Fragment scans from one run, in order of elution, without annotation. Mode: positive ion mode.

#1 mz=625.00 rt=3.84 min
strong (>30%): 437.2357
medium (5-30%): 287.0556 438.2407 453.2090
weak (<5%): 89.0600 115.0542 127.0412 133.0870 136.0762 137.0842 149.0236 156.0659 177.1129 196.1336 201.0479 202.0713 207.0665 222.1492 255.1379 271.0802 283.0609 288.0596 301.1440 313.0711 337.0711 361.0915 378.1892 397.0957 415.1079 415.2552 419.1885 433.1158 439.2430 447.1483 451.2155 545.1265

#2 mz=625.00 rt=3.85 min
strong (>30%): 437.2363
medium (5-30%): 133.0866 287.0556 438.2411 451.2150 453.2094
weak (<5%): 89.0602 115.0548 127.0402 136.0759 137.0840 149.0240 156.0664 177.1117 196.1337 202.0722 207.0659 222.1494 255.1386 271.0797 283.0611 288.0597 301.1438 313.0714 361.0906 378.1899 393.2053 397.0940 415.1043 415.2541 419.1880 433.1167 439.2475 447.1483 454.2133 545.1270

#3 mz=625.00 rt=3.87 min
strong (>30%): 437.2357
medium (5-30%): 127.0401 137.0838 222.1488 283.0608 287.0553 301.1434 313.0709 337.0709 378.1895 397.0925 415.1043 419.1884 433.1145 438.2392 451.2154 453.2086
weak (<5%): 108.0812 133.0869 136.0758 149.0237 202.0709 207.0660 255.1376 283.1349 284.0651 314.0757 323.0905 331.1359 347.1620 367.0811 379.0822 437.4475 439.2407 447.1479 599.1583

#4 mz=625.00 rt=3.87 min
strong (>30%): 283.0606 287.0559 313.0713 433.1142 437.2358
medium (5-30%): 127.0403 136.0759 137.0842 149.0238 192.1026 202.0742 222.1494 255.1380 283.1344 284.0655 301.1439 314.0749 323.0924 331.1363 337.0713 343.0857 347.1598 367.0814 378.1897 379.0830 397.0932 398.0964 415.1047 416.1050 419.1888 434.1168 438.2391 447.1487 451.2153 453.2073 599.1586

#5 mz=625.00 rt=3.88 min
strong (>30%): 255.1385 283.0612 287.0557 301.1442 313.0714 337.0712 397.0931 415.1046 433.1146 437.2359
medium (5-30%): 127.0402 137.0845 149.0239 150.0914 192.1022 202.0739 222.1493 234.1122 283.1340 284.0651 288.0593 314.0740 323.0921 331.1378 347.1591 351.0876 367.0821 378.1896 379.0819 416.1079 434.1169 438.2390 447.1496 507.3161 521.2585 599.1576

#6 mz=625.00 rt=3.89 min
strong (>30%): 192.1022 283.0605 287.0554 301.1437 313.0713 397.0927 415.1042 433.1147
medium (5-30%): 91.0544 108.0814 127.0399 149.0238 149.0855 150.0913 202.0730 207.0663 215.0521 255.1381 279.0948 283.1353 284.0639 288.0594 314.0745 323.0912 331.1370 337.0708 344.2433 347.1612 367.0814 378.1895 379.0825 434.1191 437.2353 447.1497 507.3145 521.2560

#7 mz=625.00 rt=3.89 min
strong (>30%): 192.1025 283.0605 287.0556 313.0714
medium (5-30%): 91.0549 108.0810 127.0406 134.0600 149.0237 149.0845 150.0914 156.0670 202.0731 207.0672 215.0536 255.1386 271.0801 279.0942 283.1353 284.0635 288.0591 301.1440 331.1370 337.0713 344.2431 347.1657 367.0823 378.1899 379.0834 395.2151 397.0934 415.1072 433.1150 447.1491 507.3153 521.2563

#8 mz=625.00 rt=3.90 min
strong (>30%): 149.0236 192.1024 287.0554 313.0714
medium (5-30%): 91.0547 108.0811 121.0294 127.0396 134.0596 149.0849 150.0918 156.0669 201.0480 202.0720 207.0661 215.0538 255.1387 271.0796 279.0946 283.0605 284.0627 288.0591 301.1442 331.1371 337.0715 367.0820 379.0825 395.2156 397.0938 415.1030 433.1210 447.1850 507.3152 521.2571 522.2639 600.2788

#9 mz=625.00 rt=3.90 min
strong (>30%): 149.0237 192.1024 283.0609 287.0558 313.0713 521.2571
medium (5-30%): 91.0549 107.0744 108.0807 121.0295 127.0402 134.0606 149.0848 150.0917 156.0667 193.1054 201.0480 202.0719 207.0660 215.0533 271.0794 279.0958 284.0627 288.0594 331.1366 337.0712 367.0835 379.0831 397.0949 415.1133 433.1195 447.1842 507.3154 522.2603 600.2797 619.4153

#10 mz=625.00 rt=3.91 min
strong (>30%): 149.0237 150.0913 192.1024 283.0609 287.0555 313.0707 507.3150 521.2568
medium (5-30%): 91.0546 107.0743 108.0812 121.0290 127.0404 134.0603 149.0846 156.0668 184.0736 193.1054 201.0478 202.0713 207.0666 279.0949 284.0616 288.0591 309.0767 314.0744 337.0711 367.0815 379.0818 395.2159 397.0935 447.1816 508.3185 522.2617 600.2777 619.4159

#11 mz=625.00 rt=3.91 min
strong (>30%): 150.0916 192.1025 283.0607 287.0558 313.0715 337.0712 507.3159 521.2572
medium (5-30%): 107.0742 108.0809 134.0605 149.0240 149.0851 156.0673 184.0746 193.1052 202.0725 207.0661 279.0958 284.0617 309.0768 314.0749 323.0919 349.0720 361.0728 367.0823 379.0823 395.2150 397.0929 415.1080 433.1184 447.1806 455.0966 508.3181 522.2621 619.4160

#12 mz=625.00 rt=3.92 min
strong (>30%): 150.0915 192.1022 283.0606 284.0619 287.0558 313.0714 337.0713 507.3156 521.2568
medium (5-30%): 91.0546 107.0746 108.0812 134.0602 149.0239 149.0845 184.0741 193.1053 201.0476 207.0660 279.0941 309.0765 314.0746 323.0917 349.0721 361.0729 367.0808 379.0819 395.2148 397.0921 415.1040 433.1177 447.1832 455.0958 508.3185 522.2617 619.4168

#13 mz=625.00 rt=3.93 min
strong (>30%): 150.0910 192.1024 283.0608 287.0555 313.0710 337.0714 507.3154 521.2573
medium (5-30%): 84.9604 91.0541 107.0744 108.0810 134.0601 149.0238 149.0844 184.0732 193.1062 201.0485 207.0663 279.0938 284.0619 309.0768 314.0749 323.0916 349.0719 361.0724 367.0815 379.0816 395.2148 397.0930 447.1838 455.0961 508.3187 522.2604 584.4370 619.4147

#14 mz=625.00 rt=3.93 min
strong (>30%): 149.0236 150.0915 192.1027 283.0610 287.0554 313.0716 337.0717 395.2156 447.1822 507.3152 521.2574 619.4153
medium (5-30%): 84.9604 91.0550 107.0749 108.0813 134.0603 149.0852 184.0742 201.0485 207.0663 279.0935 284.0627 288.0595 309.0783 323.0914 347.1674 367.0814 379.0826 397.0945 508.3191 513.2303 522.2612 531.2423 584.4393 620.4195

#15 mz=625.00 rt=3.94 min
strong (>30%): 149.0237 192.1022 283.0610 287.0556 395.2151 447.1818 507.3150 521.2573 619.4156
medium (5-30%): 84.9597 91.0544 108.0805 121.0308 150.0918 162.1284 184.0735 201.0474 207.0660 215.0538 219.0986 259.1523 279.0932 288.0600 313.0709 337.0717 347.1673 379.0839 396.2204 448.1869 508.3180 513.2308 517.0916 522.2608 531.2424 584.4391 620.4188

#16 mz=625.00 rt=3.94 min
strong (>30%): 149.0238 287.0555 395.2154 447.1805 507.3151 521.2568 619.4155
medium (5-30%): 84.9601 91.0548 109.1017 115.0544 121.0291 127.0389 162.1280 170.1174 184.0741 192.1026 201.0486 207.0662 215.0529 219.0984 259.1515 279.0938 283.0605 288.0591 313.0712 347.1676 484.2319 508.3182 513.2308 517.0925 522.2609 523.2669 535.2380 584.4382 620.4189

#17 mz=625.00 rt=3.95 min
strong (>30%): 287.0552 507.3151 521.2570
medium (5-30%): 84.9601 91.0544 104.1072 109.1015 127.0406 149.0237 162.1288 170.1176 184.0735 184.1337 201.0473 207.0664 215.0551 259.1520 270.2067 271.0804 279.0945 288.0591 333.1890 347.1684 391.1935 395.2151 447.1526 447.1846 461.1625 484.2312 508.3189 513.2310 517.0922 522.2601 535.2361 619.4147 620.4178

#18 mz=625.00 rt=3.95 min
strong (>30%): 287.0556 507.3155 521.2570
medium (5-30%): 84.9597 85.0289 91.0542 104.1074 109.1016 127.0412 149.0235 156.0667 162.1283 170.1181 179.0336 184.0737 184.1339 201.0480 207.0667 219.0986 270.2066 279.0943 288.0598 333.1885 347.1681 391.1948 395.2157 447.1474 461.1649 484.2314 508.3187 513.2305 517.0912 522.2606 523.2666 535.2368 619.4156

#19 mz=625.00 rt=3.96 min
strong (>30%): 184.0741 287.0555 507.3159 521.2571
medium (5-30%): 84.9603 85.0289 86.0968 91.0544 100.1128 104.1077 109.1013 127.0408 149.0236 162.1283 170.1176 184.1336 201.0482 207.0665 219.0987 279.0951 288.0596 333.1884 347.1680 391.1958 395.2157 447.1461 461.1643 484.2307 508.3180 513.2310 517.0917 522.2605 531.2405 535.2362 619.4161 620.4196

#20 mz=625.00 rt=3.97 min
strong (>30%): 287.0553 507.3151 521.2571 619.4147
medium (5-30%): 84.9601 85.0288 86.0970 91.0546 104.1074 127.0399 149.0232 162.1281 184.0738 184.1331 201.0484 207.0661 219.0982 271.0813 279.0949 288.0593 333.1885 347.1682 391.1938 395.2148 405.1750 416.0802 447.1456 484.2318 508.3181 513.2321 517.0922 522.2606 531.2407 547.1027 589.1129 620.4178

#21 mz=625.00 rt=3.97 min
strong (>30%): 287.0558 507.3157
medium (5-30%): 84.9604 86.0970 91.0545 114.0919 115.0545 120.0819 127.0397 145.0524 149.0241 184.0738 201.0484 207.0659 219.0986 271.0823 279.0946 288.0594 333.1888 347.1687 391.1948 395.2156 405.1741 416.0816 447.1460 484.2316 495.2414 508.3186 517.0924 521.2568 531.2410 547.1030 584.4393 589.1119 619.4156 620.4187

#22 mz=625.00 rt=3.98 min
strong (>30%): 287.0554 507.3152
medium (5-30%): 84.9602 86.0966 91.0545 114.0919 115.0543 120.0816 127.0395 129.0685 145.0504 149.0241 184.0740 201.0485 207.0655 219.1003 271.0813 279.0942 288.0592 333.1884 347.1675 391.1937 395.2150 405.1734 415.1235 416.0804 433.1334 447.1432 481.2605 495.2413 508.3175 517.0927 521.2573 531.2407 589.1119 619.4149

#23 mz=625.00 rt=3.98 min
strong (>30%): 287.0555 481.2621 507.3156
medium (5-30%): 84.9605 86.0974 91.0543 105.0703 120.0811 127.0410 129.0684 145.0512 149.0240 201.0476 205.0519 207.0664 219.0986 271.0805 279.0939 288.0595 289.0908 333.1885 347.1680 391.1938 395.2157 396.2191 405.1723 415.1245 416.0812 427.1503 433.1342 482.2642 495.2418 508.3184 517.0927 589.1140 619.4160

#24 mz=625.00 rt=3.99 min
strong (>30%): 287.0554 333.1886 481.2619 507.3151
medium (5-30%): 84.9598 86.0970 91.0545 115.0539 127.0409 145.0518 149.0233 201.0488 207.0667 219.0994 271.0810 279.0946 288.0591 289.0910 321.0951 334.1930 347.1678 391.1937 395.2149 405.1735 415.1230 416.0798 427.1526 433.1361 482.2641 495.2405 497.2371 508.3185 517.0911 523.1426 589.1125 619.4153

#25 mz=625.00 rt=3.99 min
strong (>30%): 287.0557 481.2624 507.3159
medium (5-30%): 86.0969 91.0547 127.0402 145.0506 271.0816 288.0595 289.0918 333.1888 347.1678 391.1938 395.2154 415.1242 416.0807 482.2651 495.2415 497.2372 508.3179 517.0920 589.1133 619.4161
weak (<5%): 133.0871 149.0244 201.0490 207.0664 279.0950 321.0957 334.1940 427.1516 433.1339 447.1480 483.2664 523.1429 547.1024

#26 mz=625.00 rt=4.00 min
strong (>30%): 287.0555 481.2621
medium (5-30%): 86.0967 127.0399 145.0513 271.0818 288.0591 289.0905 333.1885 415.1234 433.1347 482.2652 495.2407 497.2356 507.3151 508.3181 517.0916 619.4149
weak (<5%): 91.0545 133.0868 149.0233 179.0332 187.0619 207.0663 253.0711 279.0938 347.1676 391.1940 395.2159 416.0803 447.1481 451.1442 481.4842 483.2679 547.1026 589.1133

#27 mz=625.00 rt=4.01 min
strong (>30%): 287.0556 481.2624
medium (5-30%): 127.0397 145.0506 271.0816 288.0593 289.0910 333.1889 415.1240 433.1344 482.2658 495.2411 497.2360 507.3157 508.3180 517.0919 619.4152
weak (<5%): 86.0969 91.0550 133.0874 179.0336 187.0613 207.0660 253.0712 287.2271 329.0659 347.1683 391.1936 397.1139 416.0796 447.1485 451.1451 459.2809 481.4845 483.2672 589.1132

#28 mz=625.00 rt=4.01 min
strong (>30%): 287.0555 481.2623
medium (5-30%): 127.0399 145.0501 271.0811 288.0590 289.0902 415.1239 433.1343 482.2655 495.2415 497.2357 507.3154 517.0920 619.4153
weak (<5%): 89.0598 91.0548 133.0877 179.0327 187.0616 253.0716 287.2269 329.0663 333.1881 347.1681 363.1989 391.1943 397.1136 416.0801 447.1484 451.1446 459.2797 481.4844 483.2664 508.3185 589.1129

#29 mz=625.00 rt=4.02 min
strong (>30%): 287.0557 481.2627
medium (5-30%): 127.0400 271.0819 288.0591 289.0902 415.1239 482.2658 497.2363 507.3158 517.0922 619.4161
weak (<5%): 89.0600 91.0545 133.0878 145.0506 179.0343 187.0611 207.0662 253.0719 287.2272 333.1892 347.1677 363.1985 391.1946 397.1141 416.0812 433.1348 447.1490 451.1469 459.2801 481.4846 483.2669 495.2419 508.3191 589.1125

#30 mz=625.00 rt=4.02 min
strong (>30%): 287.0557 481.2623
medium (5-30%): 127.0403 271.0810 288.0594 482.2654 497.2365 507.3158 517.0917 619.4159
weak (<5%): 89.0601 91.0544 133.0871 145.0508 177.1126 179.0339 207.0662 253.0714 289.0909 333.1893 347.0768 347.1688 377.2130 391.1942 415.1240 416.0803 433.1356 451.1465 459.2799 481.4843 483.2671 495.2418 508.3189 518.0955 589.1133 620.4191

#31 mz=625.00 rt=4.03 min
strong (>30%): 481.2625
medium (5-30%): 287.0556 482.2653 497.2359 507.3155 517.0917 619.4153
weak (<5%): 89.0599 91.0549 127.0409 133.0871 145.0513 177.1116 179.0344 207.0661 271.0813 288.0595 289.0928 321.0961 333.1883 336.2253 347.0765 347.1685 377.2141 391.1939 415.1231 416.0804 459.2800 465.2301 481.4844 483.2671 495.2416 508.3185 518.0955 589.1132 620.4188

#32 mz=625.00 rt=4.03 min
strong (>30%): 481.2619
medium (5-30%): 133.0872 287.0556 482.2641 497.2357 507.3158 517.0921 619.4155
weak (<5%): 84.9604 89.0601 91.0545 127.0401 177.1127 179.0347 194.0974 201.0476 207.0658 271.0815 288.0595 321.0963 333.1898 336.2254 347.0779 347.1680 377.2141 391.1948 416.0800 459.2805 465.2314 483.2674 495.2425 498.2393 508.3194 518.0952 589.1138 620.4191

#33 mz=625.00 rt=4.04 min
strong (>30%): 481.2624
medium (5-30%): 133.0868 287.0555 482.2637 497.2367 507.3154 517.0919
weak (<5%): 89.0602 127.0396 177.1122 179.0344 194.0975 207.0668 271.0806 288.0600 321.0954 333.1887 336.2262 347.0781 377.2149 391.1942 416.0805 459.2803 465.2306 483.2632 484.2692 495.2416 498.2391 508.3176 518.0965 589.1133 593.1515 619.4159 620.4184

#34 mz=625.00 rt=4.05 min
strong (>30%): 481.2624
medium (5-30%): 287.0555 482.2654 497.2361
weak (<5%): 89.0600 133.0864 177.1122 194.0974 288.0592 321.0958 377.2145 416.0803 459.2802 483.2690 495.2415 498.2389 507.3153 517.0920 589.1130 593.1504 619.4153

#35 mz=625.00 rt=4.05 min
strong (>30%): 481.2627
medium (5-30%): 287.0556 482.2672
weak (<5%): 89.0602 133.0867 177.1125 288.0596 321.0956 336.2259 377.2143 416.0798 459.2805 483.2686 495.2419 497.2367 507.3155 517.0923 589.1131 593.1508 619.4155

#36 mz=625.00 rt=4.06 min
strong (>30%): 481.2625
medium (5-30%): 287.0556 482.2655 495.2419 497.2368 507.3156 517.0923
weak (<5%): 84.9601 89.0602 91.0547 115.0543 127.0399 133.0868 149.0239 164.0714 177.1119 200.0708 207.0661 271.0796 279.0936 288.0591 321.0956 336.2252 347.0773 377.2137 416.0802 459.2800 481.4843 483.2672 496.2453 498.2396 508.3183 518.0953 589.1135 593.1517 619.4144

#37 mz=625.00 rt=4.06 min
strong (>30%): 287.0558 481.2624 507.3157
medium (5-30%): 336.2263 416.0797 482.2650 495.2420 497.2364 508.3185 517.0920 589.1126 619.4150
weak (<5%): 84.9604 91.0545 115.0542 127.0410 128.0625 129.0676 133.0870 149.0237 164.0706 200.0713 201.0482 207.0658 271.0814 279.0954 288.0599 347.0767 459.2795 481.4846 483.2670 496.2465 518.0961 565.2834 593.1514 620.4184

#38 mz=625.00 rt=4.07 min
strong (>30%): 287.0559 481.2630 507.3158 517.0927
medium (5-30%): 84.9606 91.0549 105.0704 114.0913 115.0548 120.0821 128.0625 129.0684 149.0247 200.0714 201.0482 202.0778 207.0668 219.0979 248.1654 271.0807 279.0941 288.0594 336.2262 347.0786 416.0809 482.2607 494.2838 495.2416 497.2365 508.3185 518.0953 531.1075 565.2844 589.1138 619.4149 620.4176

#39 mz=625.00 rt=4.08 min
strong (>30%): 287.0555 336.2262 481.2619 507.3146 517.0922 565.2831 619.4147
medium (5-30%): 84.9599 91.0542 105.0703 114.0919 115.0545 120.0818 127.0392 128.0629 129.0689 149.0238 151.0397 199.0319 200.0703 201.0478 207.0659 219.0993 248.1646 271.0800 279.0944 288.0591 337.2272 416.0807 482.2371 494.2836 508.3167 531.1074 566.2883 589.1140 620.4171

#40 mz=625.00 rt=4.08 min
strong (>30%): 287.0554 336.2259 565.2831 619.4135
medium (5-30%): 84.9604 91.0543 105.0698 114.0919 115.0544 120.0812 127.0394 128.0627 129.0690 149.0241 151.0398 184.0735 199.0316 200.0707 201.0475 207.0660 219.0981 248.1647 271.0804 279.0947 288.0587 337.2285 416.0802 481.2626 482.2368 494.2824 507.3141 517.0931 521.2566 531.1063 566.2864 589.1124

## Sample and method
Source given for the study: cover crops
Sample: method: UPLC T3 column, positive mode, Q-TOF DIA; setting: hydroponic; material: root exudate
Project: CoverCrop RootExudates LCMS/MS DIA
Repository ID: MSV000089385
